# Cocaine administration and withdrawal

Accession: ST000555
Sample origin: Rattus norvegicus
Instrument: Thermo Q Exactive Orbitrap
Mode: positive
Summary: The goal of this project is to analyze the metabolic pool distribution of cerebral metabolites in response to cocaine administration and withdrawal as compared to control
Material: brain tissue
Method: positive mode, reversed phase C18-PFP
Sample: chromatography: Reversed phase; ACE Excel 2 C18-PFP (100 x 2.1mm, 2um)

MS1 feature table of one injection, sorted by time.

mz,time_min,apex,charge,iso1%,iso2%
147.1,1.26,1.3e5,-,-,-
977.3,1.26,1.1e5,1,46,-
990.5,1.26,1.0e5,1,96,19
972.8,1.26,8.8e4,1,74,29
317.2,1.26,7.2e4,-,-,-
281.9,1.27,1.4e5,-,-,-
982.1,1.27,1.4e5,1,37,-
279.4,1.27,1.0e5,-,-,-
146.2,1.27,8.4e4,-,-,-
478.3,1.27,7.7e4,1,23,-
129.2,1.27,3.9e4,-,-,-
892.3,1.27,3.6e4,-,-,-
221.2,1.27,1.4e5,-,-,-
138.4,1.27,5.8e4,-,-,-
269.2,1.27,5.3e4,-,-,-
442.1,1.28,6.3e4,1,28,-
205.2,1.28,5.1e4,-,-,-
177.1,1.28,3.9e4,-,-,-
409.2,1.28,3.6e4,-,-,-
376.1,1.28,9.3e4,1,27,-
161.4,1.28,7.8e4,-,-,-
448.7,1.28,7.2e4,-,-,-
353.0,1.28,5.6e4,-,-,-
208.1,1.28,4.3e4,-,-,-
253.2,1.28,4.2e4,-,-,-
387.2,1.29,1.1e5,1,23,-
268.1,1.30,5.4e4,-,-,-
298.1,1.30,4.8e4,-,-,-
193.1,1.30,6.0e4,-,-,-
201.2,1.30,4.6e4,-,-,-
157.2,1.31,5.5e4,-,-,-
194.2,1.31,3.1e4,-,-,-
189.3,1.32,6.1e4,-,-,-
96.1,1.32,3.5e4,-,-,-
385.2,1.32,3.1e4,-,-,-
487.9,1.32,1.3e5,-,-,-
330.0,1.32,1.0e5,-,-,-
533.8,1.32,8.3e4,1,22,10
592.6,1.32,6.9e4,-,-,-
113.2,1.32,5.8e4,-,-,-
672.5,1.32,5.7e4,-,-,-
262.0,1.32,5.1e4,-,-,-
213.1,1.32,3.3e4,-,-,-
140.2,1.32,3.1e4,-,-,-
366.9,1.33,1.1e5,1,28,-
425.1,1.33,5.8e4,-,-,-
529.8,1.33,5.3e4,1,25,-
607.7,1.33,4.6e4,-,-,-
269.2,1.33,4.5e4,-,-,-
362.9,1.33,6.7e4,-,-,-
421.1,1.33,4.8e4,-,-,-
402.2,1.33,4.0e4,-,-,-
544.1,1.33,3.6e4,1,55,-
206.2,1.34,5.6e4,-,-,-
349.0,1.34,4.0e4,-,-,-
268.0,1.34,4.0e4,-,-,-
203.2,1.34,3.7e4,-,-,-
278.1,1.35,8.1e4,-,-,-
344.1,1.35,6.2e4,1,28,-
400.0,1.35,5.9e4,-,-,-
401.2,1.35,3.9e4,-,-,-
361.2,1.35,1.3e5,1,23,-
255.3,1.36,7.7e4,-,-,-
510.0,1.36,6.0e4,1,26,-
141.2,1.36,3.6e4,-,-,-
353.3,1.36,3.2e4,-,-,-
151.0,1.37,1.1e5,-,-,-
180.2,1.37,7.8e4,-,-,-
383.1,1.37,7.3e4,1,23,-
482.5,1.37,3.7e4,-,-,-
101.2,1.37,3.7e4,-,-,-
331.0,1.38,1.0e5,-,-,-
218.1,1.38,5.3e4,-,-,-
311.1,1.38,4.7e4,-,-,-
226.1,1.38,3.9e4,-,-,-
258.1,1.38,3.8e4,-,-,-
369.9,1.38,3.6e4,-,-,-
364.9,1.39,1.3e5,-,-,-
357.1,1.39,6.9e4,1,29,24
485.9,1.39,5.0e4,-,-,-
288.2,1.39,3.4e4,-,-,-
281.3,1.39,3.1e4,-,-,-
162.0,1.39,1.4e5,-,-,-
230.3,1.39,9.2e4,1,20,-
221.2,1.39,4.3e4,-,-,-
305.3,1.39,4.1e4,-,-,-
486.4,1.39,4.0e4,1,12,-
259.1,1.40,8.8e4,-,-,-
364.0,1.40,7.6e4,-,-,-
288.9,1.41,5.6e4,-,-,-
208.1,1.41,5.1e4,-,-,-
343.1,1.41,3.5e4,-,-,-
210.0,1.41,3.5e4,-,-,-
397.0,1.41,3.4e4,1,35,-
175.2,1.41,1.0e5,-,-,-
359.9,1.41,6.4e4,-,-,-
195.0,1.41,4.5e4,-,-,-
176.2,1.41,4.0e4,-,-,-
219.1,1.41,3.9e4,-,-,-
423.9,1.42,6.6e4,-,-,-
117.3,1.42,4.8e4,-,-,-
339.3,1.42,4.6e4,1,30,-
211.1,1.42,4.3e4,-,-,-
247.2,1.42,3.8e4,-,-,-
304.2,1.42,3.3e4,-,-,-
468.4,1.44,1.5e5,1,19,-
220.8,1.44,5.9e4,-,-,-
503.1,1.44,4.1e4,-,-,-
248.9,1.45,6.8e4,-,-,-
501.1,1.45,5.5e4,-,-,-
237.1,1.45,5.1e4,-,-,-
204.2,1.45,5.0e4,-,-,-
407.8,1.45,3.7e4,-,-,-
944.5,1.45,3.2e4,-,-,-
577.9,1.45,3.1e4,-,-,-
105.2,1.45,9.2e4,-,-,-
406.8,1.45,8.3e4,-,-,-
275.3,1.45,5.9e4,-,-,-
389.8,1.45,5.7e4,-,-,-
406.1,1.45,5.6e4,-,-,-
700.1,1.45,4.4e4,1,66,-
172.6,1.45,3.2e4,-,-,-
154.2,1.45,3.1e4,-,-,-
350.9,1.46,4.5e4,-,-,-
288.3,1.46,4.3e4,-,-,-
315.1,1.46,3.6e4,-,-,-
378.2,1.46,3.5e4,-,-,-
220.1,1.47,8.5e4,-,-,-
390.9,1.47,4.0e4,-,-,-
186.2,1.47,5.5e4,-,-,-
329.0,1.47,4.2e4,1,25,-
138.2,1.48,7.8e4,-,-,-
176.2,1.48,6.4e4,-,-,-
152.2,1.48,4.1e4,-,-,-
278.3,1.48,3.7e4,-,-,-
279.1,1.49,1.3e5,-,-,-
195.0,1.49,1.0e5,-,-,-
819.1,1.49,6.7e4,-,-,-
566.7,1.49,6.1e4,-,-,-
417.6,1.49,3.7e4,-,-,-
699.9,1.49,3.5e4,-,-,-
431.2,1.49,3.4e4,-,-,-
831.9,1.49,3.3e4,-,-,-
89.3,1.49,1.4e5,-,-,-
561.8,1.49,9.1e4,-,-,-
414.6,1.49,6.4e4,1,44,-
248.9,1.50,8.1e4,-,-,-
296.7,1.50,5.2e4,-,-,-
300.2,1.50,3.4e4,-,-,-
322.7,1.51,5.6e4,1,26,-
561.5,1.51,5.5e4,-,-,-
494.7,1.52,6.1e4,-,-,-
479.7,1.52,4.4e4,-,-,-
438.1,1.52,4.5e4,-,-,-
387.7,1.52,3.2e4,-,-,-
379.9,1.53,9.9e4,1,20,18
257.2,1.53,7.9e4,-,-,-
510.1,1.53,7.7e4,1,26,-
255.5,1.53,7.4e4,1,26,-
541.5,1.53,7.1e4,1,11,13
586.3,1.53,6.0e4,-,-,-
277.1,1.53,4.1e4,-,-,-
397.2,1.53,3.5e4,-,-,-
272.1,1.53,3.1e4,-,-,-
140.1,1.55,5.6e4,-,-,-
203.2,1.55,4.0e4,-,-,-
405.5,1.55,1.3e5,1,8,-
540.3,1.55,1.0e5,-,-,-
117.3,1.55,4.5e4,-,-,-
253.2,1.55,4.3e4,-,-,-
364.0,1.56,6.7e4,-,-,-
318.2,1.56,5.6e4,-,-,-
310.2,1.56,4.5e4,-,-,-
320.2,1.56,3.5e4,-,-,-
271.1,1.57,6.8e4,-,-,-
178.1,1.57,3.2e4,-,-,-
237.2,1.57,4.7e4,-,-,-
211.2,1.57,4.5e4,-,-,-
250.1,1.57,3.9e4,-,-,-
404.2,1.57,3.6e4,-,-,-
125.1,1.57,3.5e4,-,-,-
586.5,1.58,7.6e4,1,26,11
504.8,1.58,4.8e4,-,-,-
124.2,1.58,3.6e4,-,-,-
504.2,1.59,1.0e5,-,-,-
243.4,1.59,9.4e4,-,-,-
96.1,1.59,6.8e4,-,-,-
485.4,1.59,4.8e4,-,-,-
226.2,1.59,4.0e4,-,-,-
505.6,1.59,3.4e4,-,-,-
190.2,1.59,3.1e4,-,-,-
161.4,1.60,5.5e4,-,-,-
378.1,1.60,4.0e4,-,-,-
188.0,1.60,4.3e4,-,-,-
393.2,1.61,4.9e4,-,-,-
221.2,1.61,4.3e4,-,-,-
259.2,1.62,7.2e4,1,27,-
189.1,1.62,4.6e4,-,-,-
347.2,1.62,3.3e4,-,-,-
655.1,1.62,3.2e4,1,39,-
